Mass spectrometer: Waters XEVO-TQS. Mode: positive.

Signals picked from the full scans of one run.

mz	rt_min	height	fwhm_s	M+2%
130.095	0.25	3.7e7	20	-
129.839	0.25	3.6e7	12	-
130.031	0.25	3.6e7	18	-
129.967	0.25	3.4e7	18	-
130.159	0.25	3.2e7	18	-
130.223	0.25	3.2e7	18	-
129.775	0.25	3.2e7	18	-
129.903	0.25	3.1e7	20	-
147.706	0.25	3.0e7	14	-
129.711	0.25	2.9e7	16	-
130.287	0.25	2.7e7	18	-
84.050	0.25	2.6e7	12	-
83.986	0.25	2.5e7	12	-
84.178	0.25	2.3e7	14	-
130.351	0.25	2.3e7	20	-
84.114	0.25	2.2e7	14	-
129.647	0.25	2.2e7	27	-
83.922	0.25	2.2e7	14	-
129.583	0.25	2.2e7	14	-
83.794	0.25	2.0e7	12	-
84.306	0.25	1.9e7	12	-
84.242	0.25	1.8e7	12	-
130.415	0.25	1.5e7	24	-
161.666	0.29	1.3e8	10	-
203.418	0.29	1.3e8	10	-
161.602	0.29	1.1e8	10	-
143.864	0.29	6.2e7	10	-
144.120	0.29	5.9e7	8	-
144.312	0.29	5.9e7	8	-
161.538	0.29	5.8e7	10	-
144.248	0.29	5.6e7	10	-
219.042	0.29	4.7e7	8	-
219.170	0.29	4.0e7	6	-
218.850	0.29	3.7e7	8	-
219.298	0.29	3.0e7	8	-
162.435	0.32	1.3e8	10	-
134.130	0.32	1.1e8	6	-
134.194	0.32	9.8e7	6	-
128.750	0.32	9.8e7	10	-
134.066	0.32	9.8e7	6	-
129.071	0.32	9.6e7	8	-
128.878	0.32	9.4e7	8	-
128.942	0.32	9.3e7	10	-
128.814	0.32	9.3e7	10	-
133.938	0.32	9.3e7	6	-
129.007	0.32	9.0e7	8	-
134.322	0.32	8.9e7	6	-
144.504	0.32	8.6e7	8	-
144.440	0.32	8.6e7	8	-
104.543	0.32	8.6e7	6	-
129.199	0.32	8.0e7	8	-
128.558	0.32	7.9e7	10	-
128.622	0.32	7.8e7	8	-
120.105	0.32	7.7e7	8	-
120.041	0.32	7.5e7	8	-
103.519	0.32	7.5e7	6	-
120.169	0.32	7.5e7	12	-
119.913	0.32	7.3e7	14	-
119.977	0.32	7.0e7	8	-
119.849	0.32	7.0e7	14	-
120.233	0.32	6.8e7	14	-
144.376	0.32	6.7e7	8	-
120.297	0.32	6.1e7	8	-
160.898	0.32	5.9e7	10	-
119.785	0.32	5.9e7	14	-
119.721	0.32	5.8e7	8	-
160.642	0.32	5.8e7	10	-
160.834	0.32	5.8e7	10	-
160.706	0.32	5.8e7	10	-
160.962	0.32	5.7e7	10	-
128.494	0.32	5.7e7	10	-
160.770	0.32	5.6e7	10	-
120.361	0.32	5.6e7	14	-
161.090	0.32	5.4e7	10	-
160.577	0.32	5.3e7	10	-
161.026	0.32	5.2e7	10	-
120.425	0.32	4.9e7	6	-
161.154	0.32	4.9e7	10	-
128.430	0.32	4.8e7	10	-
119.657	0.32	4.8e7	8	-
118.760	0.32	4.2e7	12	-
291.079	0.32	4.1e7	18	-
306.958	0.32	4.0e7	6	-
119.593	0.32	4.0e7	8	-
118.632	0.32	3.9e7	12	-
161.218	0.32	3.6e7	10	-
118.696	0.32	3.4e7	12	-
119.337	0.32	3.3e7	10	-
161.282	0.32	3.1e7	10	-
101.789	0.32	2.8e7	10	-
102.110	0.32	2.7e7	10	-
101.982	0.32	2.7e7	10	-
101.853	0.32	2.6e7	12	-
102.238	0.32	2.6e7	14	-
117.415	0.32	2.5e7	12	-
101.917	0.32	2.4e7	14	-
102.046	0.32	2.3e7	12	-
102.302	0.32	2.3e7	12	-
161.346	0.32	2.2e7	10	-
101.725	0.32	1.9e7	10	-
102.366	0.32	1.9e7	10	-
161.474	0.32	1.8e7	14	-
101.661	0.32	1.5e7	10	-
101.597	0.32	1.4e7	10	-
121.770	0.36	1.3e8	20	-
122.282	0.36	1.3e8	22	-
122.346	0.36	1.3e8	33	-
121.706	0.36	1.3e8	20	-
122.410	0.36	1.2e8	27	-
121.642	0.36	1.2e8	14	-
121.578	0.36	9.7e7	16	-
121.514	0.36	4.7e7	18	-
157.888	0.36	1.8e7	20	-
158.080	0.36	1.6e7	14	-
158.336	0.36	1.6e7	14	-
157.952	0.39	1.9e7	8	-
150.203	0.39	1.3e7	10	-
116.263	0.39	6.7e6	27	-
155.967	0.42	4.7e7	10	-
155.839	0.42	4.5e7	10	-
156.031	0.42	4.3e7	10	-
156.223	0.42	4.3e7	10	-
156.159	0.42	4.2e7	14	-
156.287	0.42	4.2e7	10	-
155.903	0.42	4.1e7	10	-
156.095	0.42	4.0e7	10	-
155.711	0.42	3.8e7	14	-
113.125	0.42	3.3e7	6	-
156.351	0.42	3.1e7	14	-
156.415	0.42	2.9e7	10	-
155.647	0.42	2.7e7	14	-
155.583	0.42	2.3e7	14	-
110.179	0.42	2.1e7	10	-
109.923	0.42	2.1e7	10	-
155.518	0.42	2.0e7	8	-
110.051	0.42	1.9e7	8	-
156.479	0.42	1.9e7	10	-
110.115	0.42	1.9e7	12	-
109.987	0.42	1.9e7	12	-
109.859	0.42	1.8e7	8	-
109.730	0.42	1.8e7	10	-
110.243	0.42	1.6e7	14	-
110.307	0.42	1.6e7	10	-
109.795	0.42	1.4e7	14	-
110.371	0.42	1.3e7	8	-
156.543	0.42	1.3e7	10	-
133.041	0.42	1.2e7	12	-
133.233	0.42	1.2e7	8	-
132.977	0.42	1.2e7	8	-
109.666	0.42	1.1e7	10	-
132.785	0.42	1.1e7	8	-
150.075	0.42	1.1e7	12	-
132.849	0.42	1.0e7	14	-
132.913	0.42	1.0e7	10	-
109.602	0.42	9.7e6	10	-
133.169	0.42	9.1e6	12	-
117.287	0.42	9.1e6	18	-
116.070	0.42	8.3e6	27	-
132.080	0.46	6.9e7	18	-
132.016	0.46	6.3e7	18	-
131.952	0.46	6.3e7	14	-
132.208	0.46	6.3e7	20	-
132.273	0.46	6.2e7	14	-
131.824	0.46	5.8e7	20	-
131.888	0.46	5.8e7	14	-
132.144	0.46	5.6e7	14	-
131.760	0.46	4.9e7	20	-
132.337	0.46	4.8e7	14	-
131.696	0.46	4.5e7	18	-
132.401	0.46	4.5e7	20	-
131.632	0.46	4.0e7	20	-
155.775	0.46	3.0e7	16	-
131.568	0.46	2.7e7	18	-
132.465	0.46	2.6e7	14	-
132.529	0.46	1.8e7	12	-
131.504	0.46	1.4e7	12	-
147.962	0.46	1.3e7	10	-
137.396	0.49	1.3e8	12	-
137.460	0.49	1.1e8	12	-
136.499	0.49	9.7e7	12	-
137.524	0.49	7.0e7	10	-
306.958	0.49	5.1e7	8	-
307.086	0.49	5.0e7	8	-
306.894	0.49	4.7e7	8	-
306.830	0.49	4.7e7	8	-
306.766	0.49	4.6e7	8	-
307.214	0.49	4.6e7	8	-
307.150	0.49	4.6e7	8	-
307.278	0.49	4.4e7	8	-
307.022	0.49	4.1e7	8	-
306.702	0.49	4.0e7	10	-
307.342	0.49	3.9e7	8	-
136.435	0.49	3.8e7	12	-
307.406	0.49	3.7e7	8	-
306.638	0.49	3.5e7	10	-
137.588	0.49	3.4e7	12	-
137.972	0.49	3.0e7	14	-
290.887	0.49	2.9e7	8	-
137.716	0.49	2.7e7	12	-
306.574	0.49	2.7e7	10	-
